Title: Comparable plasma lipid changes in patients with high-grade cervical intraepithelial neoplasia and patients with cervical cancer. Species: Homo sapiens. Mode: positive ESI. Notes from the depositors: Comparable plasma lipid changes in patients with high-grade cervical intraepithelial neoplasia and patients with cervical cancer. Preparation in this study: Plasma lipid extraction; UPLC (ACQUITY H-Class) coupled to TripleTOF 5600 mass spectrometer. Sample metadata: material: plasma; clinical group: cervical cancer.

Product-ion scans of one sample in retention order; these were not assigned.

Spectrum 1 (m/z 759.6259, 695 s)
<mz>759.625 759.636 184.079 153.089</mz>
<intensity>100 56 11 5</intensity>

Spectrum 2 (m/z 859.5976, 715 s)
<mz>859.593 859.601 801.609 801.633</mz>
<intensity>100 52 10 10</intensity>

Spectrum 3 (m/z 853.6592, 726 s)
<mz>853.666 853.649 795.607 795.595 795.583 795.575 795.615 795.631</mz>
<intensity>100 88 81 65 44 32 27 27</intensity>

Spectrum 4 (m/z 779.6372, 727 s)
<mz>721.591 779.644 779.632 721.602 721.583 721.568 638.582</mz>
<intensity>100 65 64 56 36 24 12</intensity>

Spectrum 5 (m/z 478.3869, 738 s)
<mz>478.389 478.383 88.111 88.114 88.118 88.108 88.106</mz>
<intensity>100 77 38 35 35 19 8</intensity>

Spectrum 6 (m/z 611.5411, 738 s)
<mz>611.540 611.547 576.508 576.495 576.529 311.257 312.255 339.283 340.286 576.488 594.529</mz>
<intensity>100 67 55 28 28 22 22 17 17 17 17</intensity>

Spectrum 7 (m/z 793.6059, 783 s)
<mz>793.605 793.613 186.084 764.014 764.057 776.547 791.139 791.882</mz>
<intensity>100 88 6 6 6 6 6 6</intensity>

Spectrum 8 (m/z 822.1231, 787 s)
<mz>822.116 822.128 810.595 759.623 759.630 759.642 810.611 759.658</mz>
<intensity>100 76 59 41 41 41 41 24</intensity>

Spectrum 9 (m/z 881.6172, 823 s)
<mz>881.609 881.617 881.626 823.640 796.645 823.628</mz>
<intensity>100 95 65 23 17 11</intensity>

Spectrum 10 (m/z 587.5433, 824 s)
<mz>552.504 552.497 587.542 552.517 587.549 552.491 552.511 552.527 314.276 570.513 313.269 313.279 314.263</mz>
<intensity>100 90 79 58 53 47 42 37 31 26 21 21 16</intensity>

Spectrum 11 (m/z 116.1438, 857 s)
<mz>116.143 74.100 74.097 72.082</mz>
<intensity>100 11 9 1</intensity>

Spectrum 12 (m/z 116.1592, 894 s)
<mz>74.099 72.084</mz>
<intensity>100 5</intensity>

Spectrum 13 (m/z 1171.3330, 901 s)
<mz>1171.337 1171.346 1171.327 1007.760</mz>
<intensity>100 94 58 6</intensity>

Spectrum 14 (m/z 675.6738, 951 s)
<mz>369.348 369.356 675.666 369.342 369.337 369.329</mz>
<intensity>100 73 68 67 48 19</intensity>

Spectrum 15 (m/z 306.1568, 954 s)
<mz>306.153 306.161 248.120 113.059 59.061 174.977 184.973 185.110 200.185 201.160 201.182 220.973 222.077 228.029</mz>
<intensity>100 79 16 10 5 5 5 5 5 5 5 5 5 5</intensity>

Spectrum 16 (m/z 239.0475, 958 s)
<mz>239.044 179.026 239.048 179.022 179.034 138.000 133.083 161.999 180.998</mz>
<intensity>100 90 74 67 39 35 29 26 22</intensity>

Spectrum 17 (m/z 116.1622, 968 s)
<mz>74.098 72.082</mz>
<intensity>100 5</intensity>

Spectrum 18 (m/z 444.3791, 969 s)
<mz>444.383 427.373 427.382 444.374 185.117 59.065 427.364 301.136</mz>
<intensity>100 63 57 52 48 31 26 22</intensity>

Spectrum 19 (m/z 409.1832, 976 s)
<mz>409.184 244.952</mz>
<intensity>100 44</intensity>

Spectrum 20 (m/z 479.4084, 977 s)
<mz>479.404 88.111 88.119 89.115</mz>
<intensity>100 99 40 30</intensity>

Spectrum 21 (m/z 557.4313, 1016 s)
<mz>557.433 557.423 548.886 59.064</mz>
<intensity>100 63 15 10</intensity>

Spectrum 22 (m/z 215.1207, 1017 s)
<mz>59.061 59.066 156.948 215.121 156.955 215.117 59.070 157.028 173.086 173.130</mz>
<intensity>100 100 100 100 61 61 39 39 39 39</intensity>

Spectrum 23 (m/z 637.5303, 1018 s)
<mz>637.472 637.301 637.308 637.511 637.458 637.315 637.529 637.504 637.536 637.964 637.390 637.451 637.543 637.344 637.440 637.558</mz>
<intensity>100 63 63 53 47 42 42 37 32 32 27 27 27 21 21 21</intensity>

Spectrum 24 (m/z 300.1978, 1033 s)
<mz>283.171 283.176 300.196 283.185 133.080 133.094 242.047 283.264 177.113 215.001 239.147 241.039 241.913</mz>
<intensity>100 87 83 50 12 12 12 12 8 8 8 8 8</intensity>

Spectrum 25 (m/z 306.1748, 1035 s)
<mz>59.067 88.125 181.070 191.154 204.988 221.036 221.110 227.196 243.153 246.037 246.092 246.150</mz>
<intensity>100 100 100 100 100 100 100 100 100 100 100 100</intensity>

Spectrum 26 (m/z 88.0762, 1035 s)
<mz>88.114 88.113 88.115 88.111 88.117 88.110</mz>
<intensity>100 96 50 47 18 15</intensity>

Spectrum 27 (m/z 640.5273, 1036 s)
<mz>623.513</mz>
<intensity>100</intensity>

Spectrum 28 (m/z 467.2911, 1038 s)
<mz>467.292 467.286 183.024 385.179 409.235</mz>
<intensity>100 63 21 15 15</intensity>

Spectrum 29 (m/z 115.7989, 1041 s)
<mz>74.098</mz>
<intensity>100</intensity>

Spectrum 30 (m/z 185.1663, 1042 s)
<mz>185.166 84.084 167.970 84.080 142.942 166.966 142.958 143.964</mz>
<intensity>100 33 33 25 25 25 16 16</intensity>

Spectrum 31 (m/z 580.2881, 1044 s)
<mz>302.140 302.147 580.281 301.146 301.138 580.291 301.133 302.154 302.130</mz>
<intensity>100 91 79 70 61 56 52 35 22</intensity>

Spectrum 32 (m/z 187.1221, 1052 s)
<mz>187.124 169.964 169.968 169.958 104.991 145.096 127.956 127.960 88.022 105.027</mz>
<intensity>100 67 55 39 28 22 17 17 11 11</intensity>

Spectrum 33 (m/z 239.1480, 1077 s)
<mz>239.149 89.058 133.082 197.095 84.080 197.134 221.233 236.921</mz>
<intensity>100 20 20 15 10 10 5 5</intensity>

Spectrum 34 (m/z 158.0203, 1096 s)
<mz>98.976 98.971 98.980 158.019 54.988</mz>
<intensity>100 76 76 64 6</intensity>

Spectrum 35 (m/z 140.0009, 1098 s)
<mz>98.977 98.974 140.000 58.070 82.068 98.059 54.987 54.991 99.012 99.090 55.047 96.998 98.001</mz>
<intensity>100 62 30 11 8 8 7 7 7 7 4 4 4</intensity>

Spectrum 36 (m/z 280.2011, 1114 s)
<mz>149.023 150.025 150.031 206.091 150.034 206.087 149.020 150.018 205.084 149.016 206.079</mz>
<intensity>100 52 33 33 29 29 24 24 24 14 14</intensity>

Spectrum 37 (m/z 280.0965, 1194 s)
<mz>149.022 150.026 150.029 150.022 206.090 206.084 205.083 205.087 149.017 150.017</mz>
<intensity>100 79 72 69 42 34 24 21 17 14</intensity>
